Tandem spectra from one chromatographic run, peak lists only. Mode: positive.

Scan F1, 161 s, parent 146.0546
'91.0450' '100.0'; '92.0479' '13.5'; '115.0466' '46.9'; '116.0514' '7.7'; '117.0508' '73.4'; '118.0577' '60.6'; '119.0614' '8.1'; '142.0571' '7.9'; '143.0670' '22.7'; '144.0743' '29.8'.

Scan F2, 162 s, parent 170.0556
'84.9492' '5.9'; '89.0279' '5.2'; '115.0472' '100.0'; '116.0473' '11.3'; '140.0442' '5.2'; '142.0592' '38.4'; '170.0564' '24.7'.

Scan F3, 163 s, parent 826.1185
'146.0550' '3.2'; '188.0667' '35.8'; '189.0698' '4.6'; '205.0938' '13.3'; '206.0951' '2.2'; '622.0294' '100.0'; '623.0318' '15.5'; '624.0309' '2.2'.

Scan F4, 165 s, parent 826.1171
'146.0553' '2.4'; '188.0668' '33.5'; '189.0703' '3.2'; '205.0938' '10.9'; '622.0292' '100.0'; '623.0313' '13.7'; '624.0322' '2.7'.

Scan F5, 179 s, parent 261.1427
'84.0349' '100.0'; '86.0871' '56.3'; '130.0432' '16.7'; '132.0954' '13.8'; '142.0441' '25.1'; '152.1028' '6.4'; '169.0814' '10.5'; '170.1130' '5.3'; '198.1096' '15.6'; '244.1164' '7.5'.

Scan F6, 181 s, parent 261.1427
'84.0350' '100.0'; '86.0872' '72.9'; '114.0466' '12.1'; '130.0430' '16.3'; '132.0962' '18.4'; '142.0440' '28.6'; '152.1010' '8.7'; '169.0820' '13.2'; '198.1086' '28.7'; '244.1157' '10.2'.

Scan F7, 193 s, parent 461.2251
'86.0872' '24.6'; '102.0465' '33.3'; '157.0916' '16.4'; '157.1288' '31.0'; '185.0882' '31.0'; '187.1036' '100.0'; '197.1251' '22.6'; '201.0827' '32.8'; '215.1359' '45.0'; '274.1378' '24.5'.

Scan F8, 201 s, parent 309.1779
'84.0712' '41.5'; '86.0873' '100.0'; '129.0957' '72.9'; '130.0792' '66.6'; '141.0958' '27.8'; '147.1073' '41.8'; '156.0965' '52.8'; '201.1196' '94.2'; '258.1427' '51.3'; '276.1534' '23.9'.

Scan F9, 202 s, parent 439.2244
'110.0637' '100.0'; '143.1121' '35.6'; '199.1039' '31.3'; '215.1359' '60.4'; '221.1003' '26.3'; '227.0995' '32.2'; '267.1071' '24.9'; '356.1449' '22.4'; '378.1418' '16.4'; '396.1519' '24.7'.

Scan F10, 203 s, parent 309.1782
'84.0712' '50.2'; '86.0871' '70.8'; '129.0961' '65.9'; '130.0804' '76.2'; '141.0966' '33.1'; '147.1075' '43.8'; '156.0967' '73.1'; '201.1199' '100.0'; '258.1424' '71.4'; '276.1521' '20.4'.

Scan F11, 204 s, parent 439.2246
'110.0637' '100.0'; '143.1124' '37.6'; '199.1034' '35.9'; '215.1357' '80.7'; '221.1010' '29.0'; '227.1002' '49.2'; '267.1082' '28.7'; '354.1700' '24.8'; '356.1448' '30.5'; '396.1517' '20.7'.

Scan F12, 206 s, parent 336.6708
'86.0868' '14.1'; '119.0417' '20.7'; '124.0798' '58.3'; '136.0700' '100.0'; '170.0878' '72.0'; '183.1452' '10.5'; '235.1167' '11.7'; '263.1105' '12.4'; '281.1204' '20.2'; '299.1323' '14.7'.

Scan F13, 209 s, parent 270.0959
'110.0627' '6.9'; '112.0316' '4.5'; '155.0293' '12.1'; '156.0237' '29.8'; '168.0241' '38.2'; '182.0405' '31.4'; '183.0434' '4.1'; '224.0888' '100.0'; '225.0908' '8.2'; '270.0942' '13.1'.

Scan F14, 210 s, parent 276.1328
'118.0581' '8.7'; '130.0589' '6.3'; '132.0741' '6.2'; '144.0755' '13.8'; '146.0544' '57.8'; '147.0582' '6.7'; '159.0869' '11.6'; '170.0556' '10.5'; '188.0669' '100.0'; '189.0711' '9.6'.

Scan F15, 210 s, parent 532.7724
'86.0870' '36.6'; '110.0632' '15.1'; '156.0719' '72.4'; '185.1608' '54.1'; '187.0674' '12.6'; '213.1563' '16.2'; '235.1165' '48.1'; '253.1273' '100.0'; '254.1316' '15.3'; '301.1136' '11.3'.

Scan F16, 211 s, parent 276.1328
'118.0575' '11.7'; '130.0588' '6.8'; '132.0734' '7.0'; '144.0749' '14.0'; '146.0544' '60.3'; '159.0863' '14.0'; '170.0561' '8.2'; '188.0666' '100.0'; '189.0687' '9.5'; '205.0931' '4.9'.

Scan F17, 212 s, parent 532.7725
'86.0871' '48.6'; '110.0636' '15.9'; '156.0717' '77.9'; '185.1603' '55.5'; '187.0679' '12.7'; '213.1572' '14.9'; '235.1164' '48.5'; '253.1273' '100.0'; '254.1299' '17.4'; '301.1132' '13.2'.

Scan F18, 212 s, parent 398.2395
'86.0867' '100.0'; '141.0964' '35.0'; '169.0926' '21.5'; '175.1138' '65.6'; '199.1043' '16.2'; '199.1767' '65.0'; '227.0987' '28.0'; '227.1727' '26.3'; '341.1795' '15.4'; '384.1864' '41.1'.

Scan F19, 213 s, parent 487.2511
'86.0867' '57.2'; '143.1119' '37.3'; '147.1067' '34.7'; '196.1412' '58.1'; '197.1248' '100.0'; '201.1201' '39.0'; '229.1147' '40.8'; '229.1522' '77.6'; '258.1420' '38.1'; '286.1375' '35.8'.

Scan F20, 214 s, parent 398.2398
'86.0874' '100.0'; '116.0631' '16.2'; '136.0687' '19.8'; '141.0952' '31.5'; '175.1151' '82.2'; '199.1038' '20.6'; '199.1767' '63.8'; '227.1009' '26.3'; '341.1821' '16.6'; '384.1874' '46.9'.

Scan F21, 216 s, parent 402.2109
'84.0341' '17.4'; '84.0713' '38.0'; '86.0866' '49.8'; '129.0953' '100.0'; '201.1191' '67.4'; '213.0821' '28.0'; '226.1165' '19.8'; '244.1261' '25.4'; '272.1274' '15.5'; '357.2126' '28.6'.

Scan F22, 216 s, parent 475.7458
'86.0871' '26.6'; '120.0737' '37.9'; '128.1003' '13.9'; '129.0962' '28.0'; '171.1080' '19.0'; '173.1246' '100.0'; '181.0929' '15.4'; '200.1348' '17.5'; '201.1202' '18.4'; '258.1440' '19.0'.

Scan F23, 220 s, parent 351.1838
'86.0877' '11.4'; '110.0635' '23.7'; '136.0692' '20.5'; '166.0562' '14.4'; '167.0884' '32.4'; '195.0852' '40.8'; '211.1142' '14.6'; '222.0868' '16.3'; '239.1109' '100.0'; '349.1833' '19.4'.

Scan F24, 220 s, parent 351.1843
'110.0635' '26.5'; '136.0696' '16.4'; '166.0561' '19.9'; '167.0872' '29.9'; '187.1036' '21.4'; '195.0849' '31.9'; '211.1151' '15.8'; '222.0849' '14.9'; '239.1120' '100.0'; '349.1821' '20.6'.

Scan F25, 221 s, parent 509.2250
'86.0877' '44.4'; '102.0470' '33.4'; '120.0739' '60.6'; '150.0531' '28.6'; '166.0830' '67.9'; '197.1248' '65.4'; '201.1206' '100.0'; '215.1360' '98.9'; '229.1158' '53.0'; '281.1125' '40.6'.

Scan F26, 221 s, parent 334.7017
'84.0348' '8.3'; '120.0736' '17.2'; '129.0956' '11.5'; '144.0744' '13.1'; '146.0546' '58.8'; '159.0860' '12.8'; '170.0561' '8.5'; '188.0668' '100.0'; '189.0696' '11.1'; '225.1006' '10.8'.

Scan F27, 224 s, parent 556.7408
'120.0737' '100.0'; '166.0810' '70.5'; '169.1290' '23.2'; '185.0883' '17.9'; '201.1198' '20.7'; '203.0991' '66.3'; '230.1107' '24.4'; '231.0943' '96.7'; '281.1122' '22.0'; '330.1643' '20.7'.

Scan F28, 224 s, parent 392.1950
'86.0864' '44.9'; '110.0635' '100.0'; '120.0740' '94.4'; '129.0966' '18.6'; '136.0700' '67.7'; '155.0759' '19.4'; '156.0721' '26.7'; '215.1367' '25.7'; '365.1400' '19.8'; '383.1479' '31.7'.

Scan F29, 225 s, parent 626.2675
'182.0771' '13.9'; '189.0836' '13.3'; '201.1201' '81.1'; '202.1231' '10.0'; '217.0788' '22.1'; '229.1156' '34.1'; '297.1068' '13.1'; '541.0096' '9.0'; '623.0317' '100.0'; '624.0334' '24.8'.

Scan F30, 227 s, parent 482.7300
'110.0639' '19.0'; '120.0737' '11.1'; '156.0717' '48.9'; '159.1079' '100.0'; '160.1104' '9.2'; '187.1039' '18.0'; '212.0994' '32.6'; '221.1254' '19.8'; '319.1399' '16.2'; '375.1649' '10.5'.

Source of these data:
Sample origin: Kyphosus hawaiiensis
Mass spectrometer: maXis
Preparation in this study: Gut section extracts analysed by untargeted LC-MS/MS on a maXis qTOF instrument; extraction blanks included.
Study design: Untargeted metabolomics of gut sections from Kyphosus fish fed monodiets of seaweeds (Sargassum, Gracilaria or a mixture) in captivity, compared with wild-caught fish. The design compares diets and gut sections.
Sample: treatment: Sargassum diet; material: gut (foregut or midgut); setting: farmed
Title: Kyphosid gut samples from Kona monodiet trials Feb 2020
